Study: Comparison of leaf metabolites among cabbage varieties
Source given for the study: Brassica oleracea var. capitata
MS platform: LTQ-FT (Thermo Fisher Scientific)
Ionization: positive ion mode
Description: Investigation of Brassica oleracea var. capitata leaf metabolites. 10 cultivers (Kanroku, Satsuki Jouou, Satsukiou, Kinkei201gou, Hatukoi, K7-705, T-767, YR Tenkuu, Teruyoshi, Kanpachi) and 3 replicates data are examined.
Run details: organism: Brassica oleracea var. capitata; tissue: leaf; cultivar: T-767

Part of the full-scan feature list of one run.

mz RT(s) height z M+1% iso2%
469.353 2810 2.7e4 - - -
235.165 2810 1.7e4 - - -
740.521 2810 1.4e4 - - -
237.187 2810 1.1e4 - - -
1140.578 2810 9.1e3 - - -
551.852 2812 2.4e4 - - -
345.282 2812 1.3e4 - - -
554.186 2812 1.1e4 - - -
1101.766 2812 9.8e3 1 63 -
376.051 2812 6.9e3 - - -
308.000 2815 3.3e4 - - -
284.294 2815 8.6e3 - - -
810.560 2815 7.6e3 - - -
469.353 2817 3.1e4 - - -
1102.618 2817 1.1e4 - - -
726.442 2817 9.9e3 - - -
266.228 2817 6.3e3 - - -
338.342 2819 1.7e4 - - -
612.289 2819 1.0e4 - - -
726.301 2819 9.6e3 - - -
810.956 2820 8.3e3 - - -
1125.757 2820 7.6e3 - - -
858.558 2822 1.1e4 - - -
1118.764 2822 8.5e3 - - -
811.876 2822 7.8e3 - - -
551.330 2822 5.8e3 - - -
378.018 2824 1.5e4 - - -
703.212 2824 9.4e3 - - -
1118.795 2826 7.9e3 - - -
469.353 2829 2.9e4 - - -
981.473 2829 1.1e4 2 147 -
554.156 2829 7.8e3 - - -
359.754 2831 1.5e4 - - -
381.026 2831 7.2e3 - - -
608.267 2832 1.3e4 - - -
308.000 2834 3.2e4 - - -
540.927 2834 6.7e3 - - -
382.029 2836 3.0e4 - - -
561.818 2839 1.8e4 - - -
726.344 2841 3.6e4 - - -
1140.566 2841 1.2e4 - - -
345.282 2844 2.1e4 - - -
643.588 2844 7.4e3 - - -
307.994 2844 6.0e3 - - -
382.029 2846 2.8e4 - - -
266.232 2846 2.5e4 - - -
1125.725 2846 1.2e4 - - -
311.994 2846 8.6e3 - - -
715.510 2850 1.7e4 - - -
811.902 2850 1.4e4 - - -
1119.654 2850 1.2e4 - - -
1127.689 2851 1.0e4 - - -
327.271 2853 2.9e4 - - -
309.997 2855 2.7e4 - - -
555.174 2855 2.6e4 - - -
678.478 2855 1.3e4 - - -
1139.694 2855 9.2e3 - - -
382.029 2856 2.8e4 - - -
269.814 2856 1.5e4 - - -
519.138 2856 1.3e4 - - -
628.171 2856 9.9e3 - - -
308.000 2858 2.9e4 - - -
223.651 2858 1.0e4 - - -
235.161 2858 6.1e3 - - -
235.165 2860 2.3e4 - - -
359.751 2860 1.4e4 - - -
1104.704 2860 1.2e4 - - -
524.371 2861 2.7e4 - - -
310.310 2861 1.7e4 - - -
1043.655 2861 1.1e4 - - -
856.542 2863 2.4e4 - - -
714.494 2863 7.1e3 - - -
308.000 2864 2.9e4 - - -
235.165 2864 2.2e4 - - -
1124.721 2866 3.4e4 - - -
309.997 2866 2.4e4 - - -
266.232 2866 2.2e4 - - -
634.452 2866 1.4e4 - - -
376.022 2866 1.4e4 - - -
1101.633 2866 9.5e3 - - -
377.046 2868 1.4e4 - - -
642.274 2868 6.1e3 - - -
327.271 2869 3.8e4 - - -
981.473 2869 1.4e4 2 101 -
539.635 2869 1.4e4 - - -
1107.673 2869 1.1e4 - - -
810.957 2869 7.2e3 - - -
469.353 2871 2.8e4 - - -
266.232 2873 2.5e4 - - -
812.419 2873 1.1e4 - - -
1126.544 2873 4.7e3 - - -
223.649 2874 1.0e4 - - -
308.000 2876 3.1e4 - - -
537.149 2876 2.0e4 - - -
310.302 2876 5.7e3 - - -
590.426 2878 1.2e4 - - -
1127.692 2878 9.9e3 - - -
310.310 2879 3.3e4 - - -
698.448 2879 1.4e4 - - -
811.440 2879 8.3e3 - - -
378.048 2881 8.9e3 - - -
714.475 2883 7.2e3 - - -
236.187 2883 5.2e3 - - -
382.029 2885 3.0e4 - - -
345.282 2885 1.6e4 - - -
266.232 2887 2.6e4 - - -
760.594 2887 2.1e4 - - -
470.357 2887 1.3e4 - - -
1124.541 2887 8.8e3 - - -
1140.576 2887 8.7e3 - - -
377.047 2888 1.4e4 - - -
376.051 2888 5.9e3 - - -
327.271 2890 3.4e4 - - -
541.282 2890 2.5e4 - - -
818.914 2890 1.5e4 - - -
376.022 2890 1.4e4 - - -
710.447 2890 1.2e4 - - -
1118.762 2890 1.1e4 - - -
752.525 2892 9.4e3 - - -
1060.680 2894 1.4e4 - - -
1139.694 2894 9.7e3 - - -
608.267 2895 1.4e4 - - -
981.974 2895 1.3e4 - - -
540.602 2895 7.8e3 - - -
716.553 2897 3.0e4 - - -
1133.741 2897 1.2e4 - - -
612.289 2897 1.1e4 - - -
666.603 2897 1.0e4 - - -
1102.635 2897 1.0e4 - - -
704.209 2897 7.9e3 - - -
249.206 2899 1.5e4 - - -
223.652 2901 1.5e4 - - -
382.029 2902 3.1e4 - - -
1119.653 2904 1.5e4 - - -
1140.700 2904 9.8e3 - - -
235.165 2906 2.8e4 - - -
629.193 2906 2.8e4 - - -
717.586 2906 1.2e4 - - -
592.405 2906 8.9e3 - - -
236.182 2908 3.1e4 - - -
249.206 2908 1.5e4 - - -
519.139 2908 1.2e4 - - -
1121.734 2909 1.4e4 - - -
1101.766 2909 9.7e3 - - -
556.173 2911 2.3e4 - - -
716.597 2911 1.9e4 1 56 -
686.447 2911 1.1e4 - - -
810.938 2913 1.2e4 - - -
327.271 2914 2.9e4 - - -
266.232 2914 2.0e4 - - -
738.549 2916 2.9e4 - - -
1168.697 2916 2.2e4 - - -
593.157 2916 1.0e4 - - -
1324.840 2918 3.3e4 1 70 -
235.166 2918 2.2e4 - - -
376.021 2918 1.8e4 - - -
223.653 2920 1.1e4 - - -
382.029 2921 3.4e4 - - -
1432.126 2921 2.6e4 1 78 -
698.447 2921 1.4e4 - - -
378.019 2921 1.2e4 - - -
1102.634 2921 1.0e4 - - -
1168.195 2923 1.4e4 1 77 -
1118.763 2923 8.0e3 - - -
541.281 2925 3.1e4 - - -
717.556 2925 2.3e4 - - -
1140.574 2925 1.2e4 - - -
540.929 2925 6.5e3 - - -
309.997 2927 3.1e4 - - -
1495.693 2927 1.9e4 - - -
1122.646 2927 1.2e4 - - -
1060.679 2927 1.2e4 - - -
311.995 2928 1.2e4 - - -
554.157 2928 7.7e3 - - -
1104.705 2930 1.6e4 - - -
379.029 2930 1.6e4 - - -
1139.573 2930 1.4e4 - - -
1326.844 2930 1.3e4 - - -
379.046 2930 1.2e4 - - -
1434.132 2930 1.1e4 - - -
611.167 2932 8.0e3 - - -
327.271 2934 2.8e4 - - -
555.175 2934 2.0e4 - - -
729.368 2934 9.0e3 - - -
382.029 2935 3.5e4 - - -
266.232 2935 2.7e4 - - -
376.021 2935 1.8e4 - - -
1014.500 2935 9.1e3 - - -
716.510 2937 1.2e4 - - -
470.357 2939 1.4e4 - - -
1124.797 2939 9.5e3 - - -
810.436 2940 1.8e4 - - -
981.976 2940 1.4e4 - - -
609.238 2940 1.2e4 - - -
1124.537 2940 1.2e4 - - -
235.165 2942 2.7e4 - - -
727.394 2942 1.3e4 - - -
235.185 2942 1.3e4 - - -
1102.620 2942 1.0e4 - - -
427.378 2942 5.9e3 - - -
